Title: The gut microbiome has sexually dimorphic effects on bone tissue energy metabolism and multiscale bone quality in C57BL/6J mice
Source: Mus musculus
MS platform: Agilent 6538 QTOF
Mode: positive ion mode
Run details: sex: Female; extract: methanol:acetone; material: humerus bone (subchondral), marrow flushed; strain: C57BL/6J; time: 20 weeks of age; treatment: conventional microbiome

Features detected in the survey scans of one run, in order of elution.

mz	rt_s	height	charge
256.902	684	9.9e2	-
108.957	685	3.9e3	-
241.877	685	1.0e3	-
132.075	687	1.4e3	-
124.160	687	1.4e3	-
102.088	687	1.2e3	-
184.883	688	4.0e3	-
126.089	688	1.2e3	-
124.218	688	8.1e2	-
128.960	691	1.4e3	-
134.891	692	3.5e3	-
120.968	692	3.1e3	-
172.861	692	1.4e3	-
297.164	695	1.1e3	-
121.964	695	1.0e3	-
217.097	696	4.1e3	-
166.128	696	1.8e3	-
1559.910	696	1.8e3	-
132.063	696	1.5e3	-
122.911	696	1.3e3	-
130.155	698	2.0e3	-
220.932	698	1.7e3	-
125.960	698	1.4e3	-
116.928	698	1.1e3	-
143.995	699	3.5e3	-
245.133	699	1.8e3	-
132.099	699	1.7e3	-
295.188	699	1.3e3	-
254.860	699	1.3e3	-
301.134	700	1.6e3	-
146.077	700	1.5e3	-
256.902	700	1.1e3	-
328.860	700	9.0e2	-
108.961	702	3.2e3	-
113.935	702	1.9e3	-
121.086	702	1.3e3	-
115.960	703	3.0e3	-
285.271	703	1.9e3	-
162.912	703	1.2e3	-
237.869	703	1.1e3	-
111.940	704	2.3e3	-
1221.977	704	1.5e3	-
158.972	704	1.5e3	-
201.883	704	1.2e3	-
217.103	706	4.7e3	-
140.919	707	1.9e3	-
128.960	707	1.5e3	-
239.234	707	1.3e3	-
204.884	707	1.2e3	-
132.075	709	2.0e3	-
193.972	709	1.5e3	-
137.102	710	3.7e3	-
226.152	710	1.4e3	-
193.923	711	2.8e3	-
162.123	711	1.7e3	-
124.175	711	9.7e2	-
132.899	711	9.0e2	-
110.941	713	2.5e3	-
113.939	713	1.5e3	-
193.904	713	1.5e3	-
193.991	713	1.2e3	-
205.905	714	1.9e3	-
118.964	714	1.2e3	-
102.088	714	9.9e2	-
285.276	715	2.4e3	-
214.136	715	1.5e3	-
288.918	715	1.2e3	-
241.877	715	1.1e3	-
158.959	717	1.4e3	-
110.056	717	1.1e3	-
221.905	717	8.6e2	-
102.127	718	1.2e3	-
246.857	718	1.1e3	-
114.088	721	1.3e3	-
272.850	721	1.1e3	-
217.103	722	4.3e3	-
126.965	724	2.8e3	-
139.100	724	1.6e3	-
204.884	724	1.5e3	-
256.902	724	1.3e3	-
174.143	725	1.9e3	-
110.945	725	1.3e3	-
200.852	725	1.2e3	-
175.118	725	1.2e3	-
166.133	726	1.6e3	-
125.960	726	1.6e3	-
262.918	726	1.4e3	-
132.899	726	1.3e3	-
241.882	728	1.3e3	-
111.940	730	2.5e3	-
237.869	730	1.1e3	-
100.928	732	1.7e3	-
141.953	734	2.4e3	-
114.951	734	2.3e3	-
132.063	734	1.6e3	-
213.881	734	1.3e3	-
243.936	734	9.2e2	-
109.099	734	8.8e2	-
134.887	736	3.0e3	-
126.089	736	1.1e3	-
